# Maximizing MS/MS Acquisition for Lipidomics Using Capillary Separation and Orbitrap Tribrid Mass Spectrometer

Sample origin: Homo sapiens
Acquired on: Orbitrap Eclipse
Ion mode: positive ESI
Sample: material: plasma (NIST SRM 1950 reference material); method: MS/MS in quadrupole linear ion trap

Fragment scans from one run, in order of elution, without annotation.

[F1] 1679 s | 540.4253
n|m/z|height
1|522.4720|2542
2|487.4921|655
3|366.2671|572
4|340.2800|9999
5|327.1930|498
6|325.7411|440
7|302.2250|856
8|301.0340|461
9|300.3730|642
10|284.1330|758
11|266.2490|770
12|133.0580|543
13|123.0940|1113
14|102.0301|449
15|89.0400|675

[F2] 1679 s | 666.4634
n|m/z|height
1|648.6870|655
2|611.0270|905
3|610.4741|7961
4|609.4340|2046
5|554.3270|9999
6|553.3680|6998
7|552.4401|1653
8|543.0760|513
9|542.4930|4872
10|498.3091|7908
11|497.3370|7220
12|496.2780|3385
13|442.1990|903
14|441.4901|534
15|441.1000|1047
16|440.2150|801
17|233.1261|619
18|184.2121|413
19|183.8730|514
20|83.0680|475

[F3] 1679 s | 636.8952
n|m/z|height
1|619.7681|1579
2|600.4341|6391
3|585.9401|2147
4|553.9680|8359
5|538.0860|3618
6|526.9990|5009
7|511.8590|9999
8|495.7201|1510
9|485.8950|1822
10|484.9980|2898
11|483.7990|1771
12|469.8380|7289
13|468.9190|2147
14|442.7840|3440
15|428.1330|1629
16|427.7090|7143
17|426.4691|2357
18|401.0470|1888
19|399.7630|3503
20|385.7420|4960
21|357.8500|2881
22|355.8730|2531
23|338.2281|2390
24|337.2300|1926
25|314.2650|4060
26|313.3590|4631
27|135.1130|1523
28|95.1040|2170

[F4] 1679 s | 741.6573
n|m/z|height
1|723.6851|482
2|682.5120|2524
3|618.7930|1628
4|600.4600|3493
5|536.6000|911
6|509.6740|697
7|494.7291|543
8|481.8320|694
9|467.7350|558
10|452.8051|1315
11|410.7081|503
12|379.4670|691
13|378.3280|2396
14|364.2310|6244
15|363.1570|3161
16|337.1701|480
17|313.2280|1334
18|293.2301|640
19|281.2671|492
20|186.0020|1941
21|185.0571|3923
22|184.1171|9999
23|146.9550|747
24|109.0770|599
25|107.1180|655
26|97.0521|904
27|95.0470|627
28|92.9590|469

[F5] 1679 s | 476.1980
n|m/z|height
1|423.2150|1809
2|420.2240|2597
3|372.0100|3830
4|371.0480|1572
5|302.0650|1797
6|301.1171|2179
7|299.9530|1672
8|298.0040|2246
9|297.0320|2658
10|284.1171|1561
11|240.9961|2308
12|239.9720|1712
13|228.0260|3554
14|227.1160|4047
15|225.0670|2184
16|223.1181|2132
17|222.0900|2597
18|167.0200|2986
19|150.9761|2341
20|149.9820|1819
21|149.0650|2357
22|142.0900|9999
23|123.0060|1582
24|88.0121|2585
25|86.0861|2337
26|83.0110|1714
27|73.0990|2148
28|68.9560|1909

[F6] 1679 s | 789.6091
n|m/z|height
1|315.3770|592
2|186.0260|1669
3|185.0491|2946
4|184.0161|9999
5|86.0940|468

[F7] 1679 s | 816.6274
n|m/z|height
1|757.6041|1734
2|633.4960|903
3|187.1071|594
4|186.0591|3029
5|185.0240|3552
6|184.0880|9999
7|86.0920|741

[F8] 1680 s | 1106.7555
n|m/z|height
1|1090.7640|413
2|625.6010|413
3|604.6750|5009
4|604.2551|540
5|603.5660|2007
6|602.6600|1220
7|585.5660|598
8|341.2910|424
9|281.0820|425
10|280.2740|1494
11|264.2630|528
12|263.2730|6039
13|262.7061|538
14|262.2581|9999
15|252.2910|1125
16|251.2171|737
17|250.1301|423
18|97.1230|608

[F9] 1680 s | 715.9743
n|m/z|height
1|606.0400|3938
2|591.8961|3513
3|578.9200|7328
4|564.8961|1655
5|549.5630|1185
6|543.2700|1048
7|542.7531|2527
8|536.8270|953
9|526.9230|1063
10|521.9680|1448
11|515.0410|1765
12|514.6990|1905
13|510.8401|8583
14|484.2090|1243
15|483.7610|2644
16|468.9100|6782
17|442.8721|1016
18|442.1631|1318
19|441.7310|2973
20|440.8810|895
21|426.8600|9579
22|425.8930|1426
23|400.6991|1677
24|399.7430|2549
25|384.6811|9999
26|383.8671|1272
27|356.7220|2213
28|184.0180|1055

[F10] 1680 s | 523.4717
n|m/z|height
1|507.3070|2396
2|400.0271|424
3|185.0420|3086
4|184.0560|9999
5|123.0830|461
6|109.0631|476
7|105.1300|2175
8|95.0870|1074
9|86.0911|1083
10|85.1140|733
11|83.1131|409
12|81.0211|468
13|71.0660|1102
14|56.9570|676

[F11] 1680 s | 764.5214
n|m/z|height
1|705.4850|523
2|623.4871|1417
3|607.4830|417
4|262.2650|836
5|186.0600|2169
6|185.0710|2915
7|184.1021|9999
8|146.8660|498
9|86.0170|437

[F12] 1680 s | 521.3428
n|m/z|height
1|503.2891|1727
2|465.4720|401
3|465.0851|516
4|298.9240|632
5|265.2250|1553
6|264.2471|870
7|185.0340|2614
8|184.0870|9999
9|105.1240|926
10|104.0611|4414
11|86.1120|550

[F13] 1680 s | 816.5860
n|m/z|height
1|758.6171|2702
2|634.5491|1710
3|186.0811|1965
4|185.0400|2949
5|184.0461|9999
6|146.9360|781

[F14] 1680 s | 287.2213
n|m/z|height
1|269.1010|7730
2|231.2550|1431
3|229.1310|1172
4|227.2130|1360
5|213.1031|2055
6|199.0531|1336
7|189.1151|2580
8|175.1460|1330
9|173.1751|1890
10|163.1380|2738
11|161.0581|2732
12|145.0531|1176
13|135.0111|2231
14|133.0711|1131
15|121.1580|3084
16|117.0220|1679
17|111.0721|6584
18|109.0330|2485
19|107.0430|1386
20|105.0671|1443
21|99.0240|9999
22|95.0031|3590
23|83.0340|1987
24|81.0300|1449
25|73.0001|1558
26|69.0270|7223
27|62.9700|1560
28|55.0450|1607

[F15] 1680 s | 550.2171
n|m/z|height
1|510.8760|1023
2|497.2331|7885
3|496.2231|1963
4|468.8380|2715
5|441.2250|3667
6|440.2320|1854
7|426.8210|4357
8|384.7600|9999
9|372.1360|1295
10|370.1220|453
11|356.7280|2163
12|301.0400|644
13|300.0560|563
14|299.1170|448
15|298.2260|597
16|296.2290|567
17|242.0260|549
18|240.9910|1499
19|240.0720|1899
20|239.0940|1964
21|228.1421|649
22|225.9520|468
23|225.0430|624
24|223.1150|1416
25|222.0831|665
26|221.0970|1188
27|166.8950|580
28|149.0440|454

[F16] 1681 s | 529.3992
n|m/z|height
1|511.4050|2070
2|346.4250|434
3|184.0320|9999
4|104.1271|7626
5|102.0980|553
6|86.1230|590

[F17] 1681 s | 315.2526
n|m/z|height
1|227.0380|570
2|226.1140|1694
3|225.1700|981
4|203.1021|8261
5|187.0740|956
6|185.1670|1930
7|166.9930|607
8|159.0240|844
9|151.0060|885
10|150.0260|1294
11|149.0830|2925
12|139.1060|9999
13|131.1020|677
14|121.0561|5312
15|111.0260|948
16|107.0560|570
17|97.0620|2114
18|95.0751|1019
19|93.0741|1114
20|92.0971|1883
21|91.0220|3581
22|84.9760|673
23|83.1190|734
24|81.0470|1633
25|71.0760|2663
26|68.9881|1918
27|57.0100|2986
28|54.9240|2016

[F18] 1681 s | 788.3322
n|m/z|height
1|315.2740|1378
2|314.3590|838
3|186.0511|1572
4|185.0211|2983
5|184.0181|9999
6|86.0581|431

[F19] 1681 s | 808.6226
n|m/z|height
1|749.5450|973
2|625.5570|2098
3|603.6110|618
4|184.0641|9999
5|147.0020|793

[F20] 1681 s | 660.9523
n|m/z|height
1|625.5530|456
2|619.9551|481
3|619.1630|3288
4|618.8361|4589
5|577.0990|492
6|576.7730|403
7|574.5820|453
8|559.6400|509
9|537.0311|9999
10|523.9941|2223
11|509.8580|8827
12|509.2690|527
13|508.7531|407
14|494.8781|6493
15|482.1931|499
16|481.8141|938
17|468.0550|1324
18|466.9041|1501
19|452.7900|4597
20|426.9881|554
21|425.7580|4475
22|410.7650|3952
23|399.0480|519
24|398.6570|419
25|383.1071|682
26|354.8220|521
27|339.2680|1527
28|337.3480|1072

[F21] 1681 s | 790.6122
n|m/z|height
1|731.5620|839
2|315.2630|446
3|187.0480|471
4|186.0641|1990
5|185.1050|2741
6|184.0280|9999
7|86.1040|707

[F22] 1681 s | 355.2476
n|m/z|height
1|285.0131|9999
2|277.0730|402
3|268.9091|2080
4|267.0731|1171
5|249.0831|1742
6|221.0770|543
7|179.2211|414
8|175.1420|456
9|165.1210|682
10|149.0670|445
11|133.0140|552
12|95.0980|542
13|91.0790|7485
14|83.0740|562
15|81.0250|557
16|73.0331|5566
17|71.0771|615
18|56.9720|2289

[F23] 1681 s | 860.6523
n|m/z|height
1|801.5880|4443
2|677.5870|9999
3|655.6511|2137
4|283.9730|402
5|184.0791|5585
6|146.8900|2795
7|86.0831|1794

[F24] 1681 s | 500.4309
n|m/z|height
1|444.2860|865
2|443.1830|446
3|203.1221|1705
4|111.0930|515
5|102.1211|825
6|74.0540|9999
7|58.9520|548

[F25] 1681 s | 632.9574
n|m/z|height
1|632.9590|2844
2|550.9921|9999
3|523.8330|6196
4|509.2740|1294
5|508.8351|5195
6|499.9071|1526
7|482.9631|2234
8|482.0630|4377
9|480.9260|1533
10|468.0270|1329
11|467.3250|1529
12|466.9181|9096
13|439.8200|8183
14|438.7810|1813
15|425.4290|1378
16|425.1170|3859
17|424.7990|5488
18|409.1671|1327
19|399.0731|2475
20|398.1590|1346
21|397.7030|3596
22|383.6841|1930
23|382.9240|5488
24|368.2760|1265
25|355.0840|1882
26|263.9700|1308
27|235.0701|1189
28|178.9910|1694

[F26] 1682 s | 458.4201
n|m/z|height
1|440.0240|426
2|417.2260|500
3|405.3811|1113
4|402.2400|1348
5|364.2881|406
6|359.2730|452
7|356.9210|585
8|315.3220|443
9|311.2610|506
10|308.3300|7675
11|273.3120|434
12|247.3071|540
13|227.2060|429
14|203.1391|4741
15|199.1080|1910
16|189.2281|495
17|185.1010|798
18|181.1340|3183
19|165.0850|898
20|153.1390|1961
21|139.0321|827
22|133.1191|958
23|127.1060|9999
24|109.0521|1564
25|102.0850|539
26|88.9581|834
27|71.0190|1063
28|57.0460|479

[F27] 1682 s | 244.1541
n|m/z|height
1|226.1830|611
2|216.0290|1665
3|213.9901|435
4|188.0300|1598
5|179.9390|689
6|170.1420|522
7|163.0980|514
8|161.9280|630
9|160.0520|2287
10|157.9950|782
11|141.0570|908
12|135.1450|663
13|132.0891|989
14|121.1090|429
15|114.0480|699
16|112.0461|991
17|95.0810|641
18|85.0600|485
19|83.0551|9999
20|72.9300|1911
21|69.0440|508
22|57.0290|1225
23|54.9901|7753

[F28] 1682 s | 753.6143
n|m/z|height
1|570.6450|1071
2|186.1021|1228
3|185.0540|2754
4|184.1210|9999

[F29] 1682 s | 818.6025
n|m/z|height
1|759.5840|7011
2|635.6080|4111
3|613.5760|762
4|184.0311|9999
5|147.0081|1482

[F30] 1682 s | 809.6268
n|m/z|height
1|809.6360|1011
2|750.5790|798
3|626.5970|1648
4|604.5200|577
5|184.9940|1210
6|184.0331|9999
7|146.9491|704
8|86.0950|682

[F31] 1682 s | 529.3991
n|m/z|height
1|512.5361|1496
2|512.2000|1487
3|495.5630|474
4|369.3380|1767
5|185.0591|2347
6|184.0670|9999
7|105.0330|1817
8|102.0561|436
9|86.0600|804

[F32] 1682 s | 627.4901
n|m/z|height
1|571.5260|5590
2|515.4280|9999
3|459.3021|984
4|395.3510|408
5|341.3810|5126
6|203.1951|654
7|133.1330|489
8|123.0400|448
9|119.0110|726
10|109.0301|559
11|97.0911|564
12|95.0701|1011
13|93.0520|511
14|91.0190|655
15|81.0421|970
16|79.0350|451
17|71.0530|608
18|67.0461|629

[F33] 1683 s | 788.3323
n|m/z|height
1|731.5071|655
2|607.5180|412
3|186.0361|1598
4|185.0600|2632
5|184.0851|9999
6|86.0900|607

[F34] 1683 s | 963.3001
n|m/z|height
1|781.7910|1559
2|781.4590|1844
3|765.5700|1400
4|750.6810|861
5|722.3280|1030
6|631.5491|1334
7|625.3700|1095
8|611.9380|851
9|603.9300|1007
10|603.5850|848
11|598.4140|1045
12|597.5800|1201
13|592.5701|2053
14|580.2110|1489
15|578.4280|1211
16|508.8130|1333
17|485.4030|1224
18|357.6620|1387
19|354.6500|1372
20|352.0951|2253
21|336.9491|1119
22|329.0350|992
23|286.1960|9999
24|270.9001|1322
25|258.7850|1247
26|202.0230|1543
27|183.8850|1148
28|141.0780|1166

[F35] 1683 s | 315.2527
n|m/z|height
1|260.1300|1767
2|242.2511|2002
3|227.0230|3252
4|216.1020|9999
5|204.2250|5693
6|203.0710|4011
7|186.1181|2673
8|184.9721|1557
9|175.9780|5126
10|158.9790|2373
11|151.1420|1766
12|149.9520|1660
13|148.9950|1921
14|140.0370|5576
15|139.0930|5307
16|132.9060|1498
17|123.1601|1907
18|122.0170|3376
19|121.0771|3989
20|102.1010|3447
21|97.1251|2204
22|91.8660|1391
23|90.9550|1875
24|85.0100|2346
25|81.0611|3762
26|57.9300|1813
27|57.0210|7948
28|54.9161|3928

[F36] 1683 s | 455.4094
n|m/z|height
1|437.1991|1426
2|413.8560|673
3|402.8510|868
4|395.2740|1188
5|385.8600|2162
6|372.0820|955
7|357.8931|1111
8|342.9550|970
9|313.8320|768
10|231.2030|9999
11|227.1681|811
12|213.0910|1907
13|195.2040|773
14|183.9550|720
15|175.0411|743
16|167.0991|2839
17|149.0690|3921
18|143.0670|2575
19|136.1811|864
20|122.9950|1437
21|114.9430|788
22|111.0680|1555
23|101.0180|2169
24|97.0040|756
25|85.0530|2042
26|83.9101|1413
27|82.9971|1554
28|56.9060|1809

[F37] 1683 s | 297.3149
n|m/z|height
1|282.8540|1666
2|281.1230|1214
3|279.1780|945
4|266.8190|856
5|241.1521|861
6|228.9120|1651
7|227.0820|9999
8|226.2280|1943
9|225.1900|2379
10|224.8900|2159
11|199.1980|886
12|135.0840|781
13|133.1570|1300
14|123.1210|1127
15|121.0290|1388
16|109.0680|993
17|97.1050|3308
18|95.0500|2004
19|92.9770|1091
20|91.0260|3838
21|85.0341|1715
22|83.0750|3474
23|81.0881|3901
24|72.9670|3105
25|71.0800|1998
26|68.9961|2527
27|57.0090|6581
28|54.9821|4934

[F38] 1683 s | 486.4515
n|m/z|height
1|468.2240|630
2|430.2701|2236
3|422.4410|454
4|420.1870|1456
5|402.7361|1396
6|374.9610|500
7|373.9720|437
8|373.2590|454
9|369.3840|578
10|358.3470|552
11|355.1081|488
12|345.1160|494
13|338.1210|1119
14|302.2201|714
15|285.2910|916
16|271.1360|823
17|255.9291|908
18|240.2120|460
19|203.0331|534
20|196.9850|884
21|186.9141|446
22|185.0621|907
23|169.9090|434
24|114.9010|504
25|114.0000|548
26|111.1301|1075
27|109.0700|630
28|59.9961|9999

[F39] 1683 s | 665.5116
n|m/z|height
1|665.5020|9364
2|609.4390|6904
3|608.4280|1398
4|553.3550|9735
5|552.3280|4606
6|551.2990|533
7|497.3180|9999
8|496.3530|6625
9|495.3611|1023
10|441.2320|1449
11|440.2820|1261

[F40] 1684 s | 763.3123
n|m/z|height
1|286.3020|593
2|186.0320|1959
3|185.0580|3347
4|184.0540|9999

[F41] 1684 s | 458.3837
n|m/z|height
1|402.2020|1822
2|387.2840|846
3|365.8441|802
4|346.1440|837
5|341.3160|1179
6|335.7450|817
7|334.1900|867
8|315.2931|2961
9|308.3361|9999
10|291.2000|895
11|203.1160|9608
12|202.1970|2086
13|199.0001|3264
14|185.1350|1704
15|181.0871|8402
16|176.9740|848
17|153.0421|5180
18|139.1491|1319
19|132.8981|1597
20|121.0000|3110
21|119.0880|1450
22|109.0851|2607
23|92.9481|800
24|89.0451|1148
25|85.0630|795
26|74.0241|936
27|70.9581|928
28|57.0030|1693

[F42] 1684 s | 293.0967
n|m/z|height
1|275.2620|1121
2|251.1880|500
3|237.0650|651
4|209.2290|850
5|197.0150|1623
6|191.0910|561
7|149.0020|4267
8|133.0150|503
9|123.0670|9999
10|111.1271|601
11|109.1210|435
12|101.0950|7602
13|97.0840|472
14|94.9841|834
15|83.0821|550
16|71.0330|798
17|68.9450|428
18|58.9650|688
19|57.0330|1163

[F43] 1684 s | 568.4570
n|m/z|height
1|551.2220|530
2|550.5131|4865
3|515.4200|436
4|368.3810|9999
5|340.3550|764
6|339.2961|653
7|311.2431|699
8|286.1300|1033
9|285.1640|984
10|184.0320|1994
11|123.0210|1670
12|104.0431|612
13|83.1080|506
14|81.0820|845

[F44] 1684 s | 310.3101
n|m/z|height
1|292.9450|920
2|282.2270|720
3|275.0891|881
4|268.2740|758
5|265.1910|1479
6|264.1841|671
7|254.1921|656
8|183.9870|669
9|152.9680|1243
10|149.0141|1359
11|142.0701|1013
12|139.0530|627
13|135.1130|763
14|123.0620|737
15|121.1041|1151
16|114.0900|1075
17|111.1040|1327
18|109.0940|898
19|101.0471|9999
20|99.9690|1081
21|95.0500|2005
22|87.0400|865
23|83.0270|2182
24|69.0211|2812
25|59.9551|2091
26|58.9831|6396
27|56.9590|2702
28|54.9930|1055

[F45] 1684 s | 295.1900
n|m/z|height
1|226.9600|1532
2|225.0811|9999
3|221.0470|518
4|90.9911|2423
5|73.0471|2077
6|56.9721|1127

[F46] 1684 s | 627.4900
n|m/z|height
1|572.4351|5058
2|571.4020|663
3|516.3850|9999
4|515.3701|2298
5|460.3521|712
6|459.3351|404
7|342.3160|1748
8|341.2900|1644
9|109.1180|516
10|95.1051|756
11|91.0211|415
12|81.0160|536

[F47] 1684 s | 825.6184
n|m/z|height
1|825.6080|723
2|185.9980|1278
3|185.0461|2135
4|184.0441|9999

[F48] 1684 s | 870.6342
n|m/z|height
1|811.6080|9999
2|687.6030|7328
3|665.6600|1617
4|551.4670|470
5|520.1570|405
6|184.0990|3925
7|146.8661|1555
8|118.0810|1024
9|109.1450|529
10|95.0430|565
11|86.0241|979

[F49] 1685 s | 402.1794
n|m/z|height
1|314.0830|2182
2|309.1840|1760
3|300.0130|4333
4|296.1200|9999
5|295.0640|2025
6|291.0490|1202
7|240.0570|5903
8|239.2280|2423
9|238.9100|3308
10|226.0320|8578
11|225.0620|9457
12|222.0730|5053
13|221.0580|3029
14|215.0830|903
15|197.0750|905
16|185.1351|1941
17|171.1200|4606
18|167.9020|898
19|167.0580|2394
20|157.0210|1450
21|149.9610|965
22|149.0030|2549
23|129.0280|1769
24|100.0230|3891
25|98.9970|9325
26|91.0110|2015
27|81.0460|887
28|73.0330|1843

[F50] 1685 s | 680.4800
n|m/z|height
1|665.4880|4492
2|664.6210|609
3|609.9060|443
4|609.4111|9999
5|608.4841|1725
6|553.2540|7509
7|552.4280|2112
8|549.5710|563
9|497.6680|961
10|497.2830|4140
11|496.2791|2273
12|495.1860|603
13|264.2720|1722
14|239.1280|933
15|224.9140|520
16|184.1431|4348
17|183.8050|550
18|142.0430|1064
19|120.1131|403
20|109.0831|450
21|81.0420|406

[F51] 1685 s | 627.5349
n|m/z|height
1|571.5021|4731
2|515.4120|9999
3|459.3260|1011
4|341.2950|2462
5|109.0901|415
6|95.1060|546
